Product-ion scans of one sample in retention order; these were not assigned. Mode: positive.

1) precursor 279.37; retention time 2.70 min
57.13 2
149.17 17
172.09 3
179.26 3
201.25 14
216.13 7
219.27 38
219.33 3
247.35 8
261.38 6
279.37 100
279.41 38
279.45 10
279.48 2

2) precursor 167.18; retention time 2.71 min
57.02 10
57.09 6
79.13 5
85.04 100
93.16 5
103.07 22
107.19 9
121.10 10
126.11 5
139.21 6
149.17 4
149.24 6
167.24 8
167.27 7

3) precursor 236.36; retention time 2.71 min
137.07 14
155.09 19
163.25 11
173.12 9
173.12 48
173.54 10
173.55 9
177.27 12
177.28 32
191.31 19
195.31 10
196.16 11
205.30 100
219.33 31

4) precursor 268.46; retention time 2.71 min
107.19 3
124.20 3
173.54 4
190.27 4
208.30 4
227.23 4
236.33 4
250.36 5
250.39 5
250.43 3
268.38 11
268.40 6
268.42 39
268.46 100

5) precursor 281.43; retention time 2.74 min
119.20 4
173.55 4
176.28 3
193.29 6
208.34 4
219.37 4
245.37 26
263.40 22
264.35 3
264.38 5
281.39 8
281.43 100
281.47 8
281.47 8

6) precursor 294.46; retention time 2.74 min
173.54 3
212.15 5
216.35 3
221.18 24
234.38 3
263.23 25
263.36 3
276.40 3
276.43 6
277.39 7
294.41 3
294.42 14
294.46 100
294.50 29

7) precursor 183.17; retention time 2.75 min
57.00 14
73.01 19
87.11 7
91.04 10
95.18 7
114.08 100
119.09 12
123.20 15
127.18 12
132.10 57
142.10 10
155.14 7
160.13 18
183.30 20

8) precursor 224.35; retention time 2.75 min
57.00 8
58.12 9
73.01 6
79.13 10
93.16 36
98.07 10
114.08 100
121.18 13
132.11 21
142.10 55
160.13 25
165.22 23
224.35 67
224.39 51

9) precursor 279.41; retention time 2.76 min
149.17 19
172.09 4
179.26 2
219.27 39
219.33 3
220.28 3
233.36 3
234.15 5
247.35 5
261.38 5
262.37 3
279.37 100
279.41 34
279.45 9

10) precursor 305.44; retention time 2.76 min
84.13 17
102.16 47
116.19 35
144.21 33
173.54 19
176.27 74
199.27 27
231.33 21
245.36 29
256.34 18
273.38 15
305.42 19
305.45 100
305.49 23

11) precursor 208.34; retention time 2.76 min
85.04 100
103.07 23
121.10 8
126.11 16
144.14 16
149.21 10
208.34 16
208.38 4

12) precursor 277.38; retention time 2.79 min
155.10 5
158.24 13
161.21 21
173.54 5
173.55 10
214.13 13
214.15 7
214.18 5
217.31 5
254.13 5
259.36 11
277.38 100
277.39 37
277.43 37

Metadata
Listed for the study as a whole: Synechococcus, environmental samples
MS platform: Orbitrap ID-X
Extract: PPL solid-phase extraction
Method: Orbitrap ID-X, positive mode, MS2
Project: DOM Interlab-LCMS 2021 - lab13
